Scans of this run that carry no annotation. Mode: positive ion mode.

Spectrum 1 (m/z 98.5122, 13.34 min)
[87.0038, 100]
[96.0092, 93]
[97.0102, 75]
[88.0047, 47]
[74.9394, 13]
[95.0059, 10]
[90.0089, 8]
[89.0037, 6]
[77.9978, 5]

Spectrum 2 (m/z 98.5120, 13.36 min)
[97.0100, 100]
[96.0093, 69]
[87.0042, 33]
[88.0039, 33]
[85.9849, 15]
[77.9981, 13]
[90.9470, 11]
[96.9863, 10]
[96.1076, 9]
[79.9368, 9]

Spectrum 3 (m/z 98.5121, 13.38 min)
[87.0043, 100]
[96.0092, 98]
[97.0087, 52]
[88.0030, 17]
[78.9977, 11]
[95.0107, 10]
[88.0221, 5]
[87.0877, 3]

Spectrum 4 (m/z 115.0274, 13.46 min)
[90.9468, 100]
[100.9455, 94]
[109.0127, 39]
[105.0145, 37]
[92.9489, 31]
[112.0145, 29]
[103.0069, 24]
[79.0161, 23]
[100.0062, 23]
[108.9578, 21]
[74.8938, 19]
[91.9670, 19]

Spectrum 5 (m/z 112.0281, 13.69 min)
[112.0280, 100]
[93.0199, 27]
[97.0286, 24]
[88.0217, 21]
[99.0195, 17]
[97.0095, 17]
[90.9489, 8]
[106.0161, 8]
[84.0174, 7]
[79.0207, 7]
[88.9527, 7]
[90.0129, 6]
[103.0225, 6]
[110.0169, 5]
[109.0154, 5]
[89.0017, 5]
[98.0069, 4]
[81.0107, 4]

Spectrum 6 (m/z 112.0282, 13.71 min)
[112.0280, 100]
[93.0204, 29]
[97.0114, 16]
[109.0191, 13]
[107.0130, 13]
[88.0236, 13]
[84.0162, 12]
[97.0278, 11]
[99.0180, 9]
[100.0138, 8]
[79.0204, 8]
[106.0158, 8]
[98.0091, 6]
[89.0032, 5]
[100.0290, 5]
[90.0109, 3]
[75.0097, 3]
[88.0031, 3]

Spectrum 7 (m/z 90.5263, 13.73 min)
[87.0056, 100]
[88.0219, 32]
[79.0174, 17]
[84.0106, 12]
[88.0089, 9]
[86.9799, 8]
[86.0224, 7]

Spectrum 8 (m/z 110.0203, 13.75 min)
[87.0042, 100]
[96.0090, 71]
[99.0133, 24]
[77.9987, 10]
[98.0115, 7]
[88.0209, 6]
[107.0157, 6]
[86.0060, 5]
[90.9477, 4]
[86.9565, 3]
[101.0349, 3]
[97.0292, 3]
[100.0108, 3]
[100.0294, 3]
[106.0116, 3]
[95.9812, 3]
[97.0111, 2]
[88.0042, 2]

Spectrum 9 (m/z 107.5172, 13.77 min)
[93.0210, 100]
[86.0053, 33]
[84.0146, 24]
[95.0121, 16]
[96.0113, 11]
[88.9504, 10]

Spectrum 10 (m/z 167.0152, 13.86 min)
[143.9976, 100]
[84.9593, 73]
[162.0083, 52]
[125.9874, 32]
[145.9939, 15]
[126.9750, 13]
[149.0161, 12]
[138.9793, 12]
[125.9702, 10]
[86.9590, 10]
[112.0280, 10]
[102.9694, 8]
[109.1012, 8]
[149.9672, 8]
[131.9743, 7]
[120.0115, 5]

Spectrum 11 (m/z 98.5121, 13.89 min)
[96.0089, 100]
[87.0022, 73]
[95.0118, 20]
[77.9982, 17]
[95.9868, 13]

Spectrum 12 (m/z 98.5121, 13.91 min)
[87.0037, 100]
[96.0096, 39]
[88.0215, 10]
[76.1094, 6]
[90.9539, 6]
[93.9760, 5]
[90.0067, 5]
[90.9476, 5]
[77.9989, 4]
[86.0061, 4]
[95.9595, 3]

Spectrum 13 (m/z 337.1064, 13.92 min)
[337.1050, 100]
[195.0276, 11]
[119.9773, 9]
[246.9646, 9]
[335.0652, 8]
[216.9656, 8]
[320.1341, 8]
[140.9032, 7]
[205.1124, 7]
[239.0212, 7]
[248.9676, 7]
[309.8452, 7]
[200.9623, 6]
[216.0009, 6]
[281.0161, 6]
[294.9655, 6]
[331.2159, 6]
[335.1881, 6]

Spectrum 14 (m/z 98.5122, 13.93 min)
[96.0095, 100]
[87.0052, 96]
[95.0112, 10]
[90.9414, 9]
[77.9975, 7]
[88.9305, 5]
[97.0031, 5]

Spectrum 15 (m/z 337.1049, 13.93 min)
[337.1053, 100]
[149.0112, 13]
[206.8979, 12]
[208.9390, 11]
[160.8826, 10]
[263.0050, 10]
[319.2816, 10]
[269.9270, 9]
[228.9228, 8]
[266.8923, 8]
[277.8282, 8]
[295.2326, 8]
[255.0062, 8]
[302.9582, 8]
[329.6971, 8]
[167.0227, 8]
[238.8751, 8]
[247.9800, 8]

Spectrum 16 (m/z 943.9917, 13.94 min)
[944.0052, 100]
[660.4360, 16]
[929.6676, 16]
[715.3520, 13]
[812.4153, 13]
[819.7857, 13]
[694.5061, 13]
[462.7102, 11]
[593.9714, 11]
[326.8631, 11]
[647.9081, 10]
[700.3423, 10]
[768.2104, 10]
[890.9254, 10]
[752.1729, 10]
[871.1805, 10]
[662.1052, 9]
[773.0632, 9]

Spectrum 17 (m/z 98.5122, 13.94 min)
[87.0046, 100]
[96.0105, 90]
[86.0086, 12]
[97.0115, 7]
[90.9460, 5]
[86.9447, 4]
[87.0899, 3]

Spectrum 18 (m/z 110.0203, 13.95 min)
[87.0041, 100]
[96.0095, 61]
[99.0135, 23]
[77.9993, 13]
[98.0180, 12]
[110.0176, 7]
[88.0070, 7]
[108.0195, 5]
[86.0040, 4]
[90.9448, 4]
[95.0113, 4]
[97.0738, 3]
[100.0169, 3]
[88.9479, 2]
[107.0057, 2]
[96.1059, 2]

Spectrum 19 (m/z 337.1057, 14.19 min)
[337.1030, 100]
[244.9486, 25]
[149.0123, 20]
[263.0058, 19]
[186.9598, 15]
[191.0084, 14]
[151.0993, 13]
[263.8587, 13]
[95.0491, 13]
[262.9859, 13]
[319.2940, 12]
[225.9820, 12]
[277.8996, 12]
[255.8884, 11]
[146.9709, 10]
[254.9867, 10]
[152.0686, 10]
[208.8901, 10]

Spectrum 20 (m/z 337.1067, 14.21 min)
[337.1063, 100]
[171.0334, 13]
[293.2950, 11]
[244.9489, 11]
[115.9589, 10]
[332.3769, 9]
[292.8972, 9]
[115.0947, 9]
[288.9614, 8]
[281.9373, 8]
[293.0906, 8]
[308.8636, 8]
[151.0055, 7]
[234.9368, 7]
[262.9989, 7]
[192.9097, 6]
[244.0113, 6]
[259.0516, 6]

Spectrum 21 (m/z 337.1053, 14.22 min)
[337.1083, 100]
[149.0164, 15]
[320.8282, 12]
[335.1702, 12]
[305.2266, 11]
[203.9701, 11]
[272.9524, 11]
[105.0318, 10]
[137.0628, 10]
[170.9831, 10]
[189.0031, 10]
[335.1255, 10]
[233.9870, 9]
[310.2288, 9]
[303.8933, 9]
[239.0449, 9]
[256.8549, 9]
[301.3770, 9]

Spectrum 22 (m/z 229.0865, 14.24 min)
[229.0896, 100]
[204.9673, 53]
[186.9555, 44]
[181.9529, 38]
[175.0403, 24]
[163.9444, 20]
[146.9574, 14]
[181.9777, 13]
[117.9633, 10]
[176.9813, 10]
[204.9970, 10]
[114.9712, 9]
[159.9702, 9]
[168.0760, 9]
[180.0420, 9]
[177.0168, 9]
[204.9363, 9]
[83.0847, 9]

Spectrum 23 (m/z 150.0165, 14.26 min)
[150.0143, 100]
[132.0073, 32]
[126.9706, 25]
[122.0171, 22]
[144.9882, 18]
[130.9672, 17]
[132.0997, 17]
[133.0529, 14]
[105.0306, 12]
[101.0724, 11]
[144.9512, 11]
[123.9857, 10]
[140.9531, 8]

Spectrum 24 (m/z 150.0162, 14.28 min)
[150.0143, 100]
[88.0781, 61]
[132.0996, 57]
[126.9675, 49]
[80.9926, 41]
[131.9759, 39]
[86.9925, 34]
[131.9266, 32]
[132.0009, 32]
[117.0535, 30]
[122.0201, 30]
[135.1089, 30]
[107.0490, 29]
[90.0630, 28]
[108.9662, 28]
[140.9517, 28]
[128.9845, 26]
[139.9906, 26]

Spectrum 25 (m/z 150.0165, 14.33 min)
[150.0154, 100]
[132.0025, 34]
[132.1028, 31]
[74.9749, 23]
[127.9819, 22]
[128.0201, 22]
[112.0306, 20]
[141.9529, 20]
[136.9270, 18]
[138.0289, 18]
[144.0213, 18]
[113.9619, 16]
[131.0010, 16]
[80.9908, 15]
[106.0882, 15]

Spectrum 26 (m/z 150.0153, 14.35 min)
[150.0151, 100]
[132.1001, 68]
[132.0040, 56]
[90.9001, 34]
[132.9704, 30]
[108.9633, 24]
[109.9605, 23]
[122.0058, 23]
[84.0435, 22]
[136.9694, 19]
[131.9282, 14]

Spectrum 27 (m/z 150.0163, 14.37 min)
[128.0225, 100]
[150.0146, 97]
[131.0896, 94]
[140.0253, 75]
[140.9524, 46]
[89.0579, 43]
[128.9688, 42]
[105.9601, 39]
[132.0958, 39]
[86.9744, 37]
[122.0182, 37]
[132.0063, 36]
[144.9812, 34]
[99.0030, 33]
[141.9599, 33]
[115.0395, 31]
[135.1014, 31]

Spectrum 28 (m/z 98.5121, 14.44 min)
[96.0097, 100]
[87.0050, 46]
[95.0115, 16]
[96.9414, 6]

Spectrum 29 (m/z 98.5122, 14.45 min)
[96.0097, 100]
[87.0024, 77]
[88.0243, 28]
[90.9392, 15]
[80.9460, 8]

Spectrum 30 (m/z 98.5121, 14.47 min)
[87.0031, 100]
[96.0092, 89]
[77.8754, 40]
[90.9467, 27]

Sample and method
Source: Mus musculus
Mass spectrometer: Bruker impact HD (Q-TOF)
Preparation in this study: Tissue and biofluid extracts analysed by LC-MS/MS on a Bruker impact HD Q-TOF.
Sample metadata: treatment: saline (vehicle control); material: maternal liver; time: embryonic day 17.5
Study: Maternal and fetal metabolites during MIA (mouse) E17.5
